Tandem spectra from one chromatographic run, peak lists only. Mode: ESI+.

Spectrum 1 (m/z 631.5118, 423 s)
133.0852|59
189.0151|68
243.1043|49
261.1099|465
262.1115|38
337.1062|74
377.2130|53
409.1239|265
410.1327|101
418.2332|39
507.1993|129
508.2025|42
629.2361|999
629.3897|41

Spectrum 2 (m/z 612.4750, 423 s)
133.0846|109
134.0879|124
325.2007|124
337.1018|185
377.2075|106
395.3665|143
531.3915|124
600.9214|240
601.4282|152
603.3951|158
609.4354|929
609.9384|999
610.4457|483
610.9379|225

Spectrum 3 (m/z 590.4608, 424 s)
133.0857|248
166.0877|121
333.1877|118
337.1044|156
365.1269|110
578.9114|237
579.4061|197
579.9163|132
581.3922|323
581.8964|113
587.4227|891
587.9250|999
588.4262|528
588.9327|226

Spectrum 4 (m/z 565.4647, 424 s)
117.0936|160
133.0865|362
177.1113|261
377.2169|170
556.8948|999
557.3970|825
557.8972|266
558.4036|215
558.9011|183
559.3757|623
559.8809|275
562.3776|160
563.3627|183
563.4044|183

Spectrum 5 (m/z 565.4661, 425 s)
102.0685|136
117.0928|110
133.0857|198
177.1133|187
221.1419|102
265.1612|110
377.2164|110
458.7961|144
556.8990|999
557.4000|866
557.8969|328
558.4004|181
559.3734|192
559.8695|133

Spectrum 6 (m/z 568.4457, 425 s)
133.0832|238
177.1123|124
265.1619|108
333.1902|225
556.8964|241
557.4011|498
557.9105|143
558.4090|162
559.3765|276
559.8846|225
565.4130|945
565.9123|999
566.4152|552
566.9172|235

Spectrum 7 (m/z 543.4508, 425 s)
102.0749|144
105.0776|148
107.9688|112
133.0855|269
177.1125|173
221.1345|140
337.1063|289
534.8847|999
535.3866|550
535.8878|357
536.3831|181
537.3655|189
537.8652|148
538.3653|169

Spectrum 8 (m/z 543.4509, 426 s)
133.0856|312
243.1536|168
265.1640|185
333.1855|113
337.1030|118
377.2115|101
417.1927|106
436.7788|137
534.8824|999
535.3868|835
535.8846|146
536.3898|154
537.3636|504
537.8633|444

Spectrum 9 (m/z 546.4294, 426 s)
133.0869|155
307.2661|112
337.1043|114
534.8824|270
535.3865|421
535.8857|155
536.3947|136
537.3621|250
537.8590|114
538.3755|120
543.3960|999
543.8979|852
544.4037|460
544.9028|307

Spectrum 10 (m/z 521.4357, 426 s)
102.0653|86
133.0859|202
177.1160|122
221.1389|104
329.3083|96
406.2461|86
415.2592|76
512.8704|999
513.3721|448
513.8721|240
514.3695|90
515.3513|152
515.8475|118
516.3486|90

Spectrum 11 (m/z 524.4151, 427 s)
133.0854|136
177.1132|155
254.1454|81
298.1695|84
414.7622|82
512.8700|554
513.3726|440
513.8757|188
515.3497|454
515.8502|359
521.3840|999
521.8880|727
522.3860|275
522.8864|163

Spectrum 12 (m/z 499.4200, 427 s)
102.0682|72
133.0856|173
177.1087|97
221.1391|76
349.7778|66
392.7506|114
482.3444|123
490.8595|999
491.3608|568
491.8597|212
492.3672|97
493.3363|535
493.8369|225
496.8176|66

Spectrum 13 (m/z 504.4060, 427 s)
133.0891|93
177.1142|88
188.1024|82
221.1390|81
243.1499|115
395.2246|177
395.7331|81
493.3387|495
493.8357|379
494.3408|140
501.3696|107
501.8489|999
502.3523|568
502.8534|233

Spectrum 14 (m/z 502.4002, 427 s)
133.0860|438
177.1138|157
210.1149|110
285.2823|157
395.2251|172
490.8573|999
491.3593|715
491.8634|395
493.3380|827
493.8381|425
494.3377|324
499.3714|929
499.8766|659
500.3730|416

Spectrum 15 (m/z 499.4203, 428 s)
102.0668|64
133.0862|111
177.1127|78
333.1877|56
384.2423|65
392.7476|109
395.2267|75
490.8598|999
491.3615|580
491.8613|245
492.3544|95
493.3354|419
493.8372|211
494.3405|115

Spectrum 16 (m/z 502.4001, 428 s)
102.0669|127
133.0859|273
177.1104|143
384.2379|139
395.2227|141
490.8584|994
491.3606|878
491.8616|405
493.3357|724
493.8388|344
499.3716|999
499.8730|738
500.3732|270
500.8692|375

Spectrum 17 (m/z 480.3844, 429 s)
133.0868|144
177.1093|128
373.2133|243
468.8441|726
469.3470|720
469.8487|265
470.3545|189
471.3231|999
471.8236|636
472.3259|151
477.3570|384
477.8605|498
478.3609|193
478.8640|124

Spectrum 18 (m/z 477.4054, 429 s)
102.0658|58
133.0860|65
177.1132|90
221.1394|61
362.2255|63
370.7329|104
373.2163|53
460.3360|56
468.8456|999
469.3448|564
469.8485|234
471.3213|420
471.8245|227
472.3252|58

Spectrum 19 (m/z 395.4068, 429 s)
105.0691|373
117.0689|350
133.1017|571
145.1004|999
147.1160|607
151.1451|235
157.1011|262
159.1168|387
173.1308|272
195.1240|318
201.1639|262
213.1651|345
241.1936|308
255.2147|359

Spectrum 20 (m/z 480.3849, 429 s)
133.0854|257
254.1503|166
362.2161|262
468.8451|828
469.3453|545
469.8481|309
470.3494|231
471.3212|999
471.8251|522
472.3287|272
477.3582|267
477.8621|423
478.3580|285
478.8577|184

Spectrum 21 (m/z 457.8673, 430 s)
133.0855|174
285.2791|102
340.2106|115
348.7188|113
351.1988|277
438.8197|93
446.8311|530
447.3325|414
447.8339|266
449.3105|999
449.8111|372
450.3145|119
455.3430|231
455.8464|219

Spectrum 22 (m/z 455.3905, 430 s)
166.0837|89
177.1125|95
325.2901|85
333.1926|85
340.2096|146
351.1984|174
438.3212|89
446.8318|999
447.3347|564
447.8329|200
448.3378|139
449.3075|791
449.8129|302
450.3164|102

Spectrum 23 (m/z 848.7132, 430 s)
133.0813|354
177.1113|296
221.1371|232
265.1660|187
267.1764|180
285.2762|225
329.2988|316
397.2466|219
473.2750|200
635.3820|200
650.3160|200
743.5429|245
831.6000|999
832.6055|985

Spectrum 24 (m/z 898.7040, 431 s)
307.2672|388
337.0342|313
421.1778|313
441.2662|328
487.1643|343
560.3249|328
684.6304|358
759.2931|313
821.6407|328
863.5417|313
867.3845|328
869.4293|328
894.6664|999
895.6670|925

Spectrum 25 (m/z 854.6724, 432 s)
199.1503|271
295.2232|239
349.1944|250
389.2665|261
562.3767|271
676.8807|261
697.1202|282
726.6230|271
750.6512|261
828.0020|271
834.6140|358
850.6292|825
851.4965|293
851.6387|999

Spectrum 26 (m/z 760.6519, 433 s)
133.0861|207
177.1127|170
221.1389|170
222.1438|99
237.1324|82
285.2776|179
286.2815|104
309.1902|87
329.3044|177
353.2260|186
397.2373|85
743.5505|999
744.5556|613
745.5613|153

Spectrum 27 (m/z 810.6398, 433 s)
127.0728|263
166.0863|274
171.1093|274
177.1067|263
249.1037|318
283.1816|274
307.2530|351
365.1296|406
395.2872|296
479.7721|296
555.3522|285
806.6134|999
807.5031|296
807.6065|450

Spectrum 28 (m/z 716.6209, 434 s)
131.0767|106
133.0863|401
177.1127|133
221.1372|116
265.1658|131
285.2783|280
309.1891|143
329.3034|92
337.1032|100
504.2982|112
655.4941|131
699.5266|999
700.5271|609
701.5374|257

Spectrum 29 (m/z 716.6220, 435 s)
133.0862|213
134.0918|49
177.1114|375
221.1396|124
265.1639|85
285.2784|213
309.1874|121
329.3044|109
353.2170|87
397.2433|61
503.3087|96
699.5265|999
700.5317|458
701.5244|141

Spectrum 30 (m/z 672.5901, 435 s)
133.0868|190
161.1175|76
177.1137|183
221.1358|183
241.2555|126
285.2778|102
327.1939|61
329.3052|126
459.2811|182
460.2884|69
655.4975|999
655.6354|78
656.5020|404
657.4959|173

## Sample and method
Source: Homo sapiens
Acquired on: maXis
Sample: material: skin swab
Dataset: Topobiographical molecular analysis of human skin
